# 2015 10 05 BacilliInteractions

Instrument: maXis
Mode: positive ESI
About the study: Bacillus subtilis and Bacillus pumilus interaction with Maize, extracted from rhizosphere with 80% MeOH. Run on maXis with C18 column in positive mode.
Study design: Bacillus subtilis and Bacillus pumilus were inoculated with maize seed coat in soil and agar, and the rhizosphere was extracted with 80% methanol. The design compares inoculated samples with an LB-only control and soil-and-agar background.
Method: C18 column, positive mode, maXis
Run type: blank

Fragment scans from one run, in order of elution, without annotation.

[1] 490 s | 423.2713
major: 423.2725
moderate: 171.1389
minor: 155.1112, 185.0130, 82.0277, 149.0529, 164.1509, 113.0770, 297.1773, 379.2190, 282.8797, 149.1354, 271.1038, 109.0687, 240.0857, 90.9766, 134.9971, 149.0227

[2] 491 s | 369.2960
major: 369.2939
moderate: 172.0993, 103.0293, 117.0931, 367.2655, 154.0606, 289.1471, 254.0973, 290.8517, 140.0035, 167.1088
minor: 87.0424, 101.0711, 139.1121, 151.1184, 117.9575, 324.8812, 151.0524

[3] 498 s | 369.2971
major: 369.2969
moderate: 172.0938, 282.2715, 325.3294, 167.0600
minor: 191.1478, 227.9634, 142.9727, 195.0682, 206.0882, 117.0717, 194.0865, 130.9598, 202.0919, 353.1841, 251.1970, 168.0844, 206.1396

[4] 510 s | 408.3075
major: 250.1777, 178.1201
moderate: 206.1524, 266.1737, 164.1055, 192.1355, 248.1622, 221.1767, 94.0265, 251.1839
minor: 136.0736, 179.1238, 267.1772, 150.0900, 252.1879, 108.0416, 294.1994, 165.1103

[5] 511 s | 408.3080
major: 250.1778, 178.1202
moderate: 266.1732, 221.1758, 206.1519, 251.1794, 150.0894, 192.1351, 94.0267, 136.0740, 248.1635
minor: 122.0582, 164.1036, 108.0425, 206.1154, 137.0823, 151.0955, 179.1231

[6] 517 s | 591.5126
major: 591.5118
moderate: 313.2042, 331.2169, 571.5389, 428.3145, 295.1923, 407.9239, 371.1544, 331.1641, 135.0477, 537.2657, 125.0884, 133.0909, 126.0509, 326.2836, 149.0260, 207.1223, 309.1644

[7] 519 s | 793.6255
major: 250.1780, 221.1752
moderate: 266.1727, 251.1808, 206.1513, 362.3024, 222.1796, 178.1199, 220.1677, 164.1052
minor: 192.1355, 248.1618, 408.3076, 150.0893, 136.0725, 294.1678, 94.0262, 267.1764

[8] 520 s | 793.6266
major: 250.1775, 221.1753
moderate: 266.1717, 222.1789, 251.1811, 164.1051, 206.1521, 220.1686, 362.3029, 178.1213
minor: 406.3255, 150.0884, 248.1610, 267.1750, 360.3174, 136.0727, 179.1283, 122.0573

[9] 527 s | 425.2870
major: 425.2869
moderate: 355.1932, 107.0886, 133.0567, 178.0670
minor: 276.8628, 153.1365, 210.0283, 121.0414, 150.0473, 238.9687, 166.9417, 299.1547, 131.0894, 293.2113, 331.2115, 353.1801, 114.0899

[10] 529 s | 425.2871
major: 425.2880
moderate: 167.1498, 202.1284
minor: 167.0598, 324.3302, 162.1496, 173.0043, 181.1204, 222.1679, 124.1165, 233.9334, 242.0117, 359.2024, 201.0219, 304.1858, 181.0523, 422.4388, 138.1289

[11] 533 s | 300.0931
major: 300.0919
moderate: 298.3131
minor: 199.1112, 95.0887, 298.3422, 121.0871, 175.1106, 149.1305, 131.9274, 251.9252, 239.1408, 153.1268, 214.0321, 282.2880, 130.1214, 113.0960, 207.1025, 100.0760

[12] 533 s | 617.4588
major: 617.4576
moderate: 172.0986, 540.0024, 558.0155
minor: 393.9713, 353.9726, 415.9729, 315.1997, 89.0619, 242.8538, 445.2590, 291.9409, 457.9900, 166.0957, 279.2331, 615.2964, 435.2016, 261.0377

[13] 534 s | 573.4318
major: 573.4323
minor: 571.5508, 315.2298, 106.9733, 284.1148, 171.1396, 367.3344, 187.1065, 241.1496, 112.1213, 165.0966, 178.1201, 220.1043, 220.0689, 221.0787, 86.0574, 90.9803, 309.0773

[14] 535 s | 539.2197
major: 539.2191
moderate: 537.5748, 537.6124, 411.3058, 537.3625, 536.5754
minor: 266.2202, 282.2815, 172.0993, 536.3956, 161.0932, 457.3616, 293.1398, 350.2866, 356.2881, 244.0543, 305.0881, 465.3581

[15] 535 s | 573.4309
major: 573.4330
minor: 570.5461, 112.0876, 185.0886, 95.0917, 570.3889, 571.5215, 570.8537, 101.0730, 571.3974, 125.0850, 357.1180, 126.0577, 219.1830, 112.1213, 507.7785, 321.1363, 190.0963

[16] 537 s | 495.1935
major: 495.1946
minor: 172.0972, 367.2766, 242.2873, 411.0900, 222.1955, 308.0542, 441.2367, 474.7769, 136.1036, 414.2291, 421.3284, 324.2651, 160.0050, 112.9883, 145.0723, 191.1065, 250.1267

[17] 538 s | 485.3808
major: 485.3810
moderate: 172.0967, 254.1004
minor: 255.1021, 483.3657, 483.3999, 186.1134, 173.0985, 101.0602, 181.0724, 209.1333, 153.0087, 189.0206, 316.9637, 414.8525, 483.2281, 171.0123, 191.9457

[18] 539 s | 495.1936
major: 495.1927
minor: 367.2795, 154.9364, 251.1992, 186.1139, 411.0938, 367.3424, 282.2481, 383.2640, 453.2829, 325.0031, 235.2053, 158.0818, 313.1243, 421.1448, 123.1240, 238.1366, 367.3803

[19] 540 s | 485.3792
major: 485.3796
moderate: 172.0974, 254.1001
minor: 87.0458, 173.0951, 240.0811, 109.0272, 142.9435, 154.9402, 186.1158, 343.1582, 101.0605, 97.0992, 349.1862, 219.1792, 172.0564, 219.0350, 321.1329

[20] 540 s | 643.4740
major: 643.4742
minor: 391.3129, 124.0871, 641.4539, 172.0962, 97.1019, 312.3051, 465.0797, 349.2011, 271.9390, 316.8540, 87.0452, 171.1787, 285.3395, 109.1040, 137.0151, 143.1106, 197.1564

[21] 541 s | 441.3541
major: 441.3537
minor: 439.5068, 254.1037, 133.0704, 101.0550, 439.7524, 438.5009, 120.8643, 439.7802, 357.1594, 313.3247, 270.3154, 299.1775, 262.1407, 265.1106, 307.1266, 158.9654, 215.1797

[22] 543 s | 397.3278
major: 397.3284
minor: 84.9854, 173.0121, 175.0143, 316.9831, 321.1647, 81.0689, 231.1199, 254.2118, 184.9371, 192.0668, 272.1522, 154.0531, 162.1167, 172.9897, 186.9895, 395.2529, 340.2823

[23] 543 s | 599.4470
major: 599.4478
moderate: 172.0987
minor: 268.1245, 353.3022, 323.1809, 122.0629, 371.1610, 117.0393, 394.3264, 99.0651, 561.2803, 579.4128, 236.0180, 454.4854, 215.9093, 596.3995, 400.7879, 545.3425

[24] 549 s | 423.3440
major: 423.3442
minor: 375.2110, 355.1964, 421.2385, 357.2077, 365.1953, 376.2220, 260.0911, 156.0188, 337.1785, 261.1631, 421.3180, 181.1071, 356.2048, 104.0510, 85.1046, 266.1411, 164.9924

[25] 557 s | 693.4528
major: 693.4521
moderate: 437.2141, 211.0924, 505.3494
minor: 227.1270, 691.5050, 691.4606, 492.3423, 483.3708, 89.0600, 266.1668, 166.0968, 528.2533, 125.0952, 349.1859, 133.0864, 221.2294, 422.3693

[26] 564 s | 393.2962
major: 393.2969
moderate: 149.0218, 174.9895, 124.0854, 347.1909, 281.1707, 309.1497
minor: 257.0791, 329.1750, 93.0745, 203.0551, 353.1724, 391.3079, 111.0459, 144.9955, 285.1343, 305.1293, 144.0777

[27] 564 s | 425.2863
major: 425.2869
moderate: 341.1997, 324.3246, 174.9887, 160.9871, 254.1023, 222.1560, 107.0864, 172.0954, 190.0359, 105.0694, 355.1927, 91.0599, 113.1361
minor: 142.1393, 111.1172, 166.1257, 325.2859

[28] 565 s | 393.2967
major: 149.0237, 393.2939
moderate: 281.1702, 347.1903
minor: 311.1671, 150.0267, 183.0036, 254.1358, 391.3040, 172.0963, 165.0435, 329.2243, 309.1526, 329.1582, 391.2427, 173.0958, 165.0895, 113.0981

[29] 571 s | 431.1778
major: 431.1780
minor: 416.1532, 415.1452, 164.9839, 429.3106, 96.0929, 194.9915, 417.1545, 183.0898, 281.1635, 345.1631, 243.1949, 251.0449, 284.0312, 134.0769, 197.0129, 149.9986, 429.2179

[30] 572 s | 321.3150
major: 319.1667, 101.0731, 164.1127, 225.0579, 195.9466, 79.0551, 179.1353, 201.0700, 270.9893, 119.0830, 240.2336, 211.0439, 303.1190, 128.0771, 261.0443, 149.1039, 224.9296, 207.0740
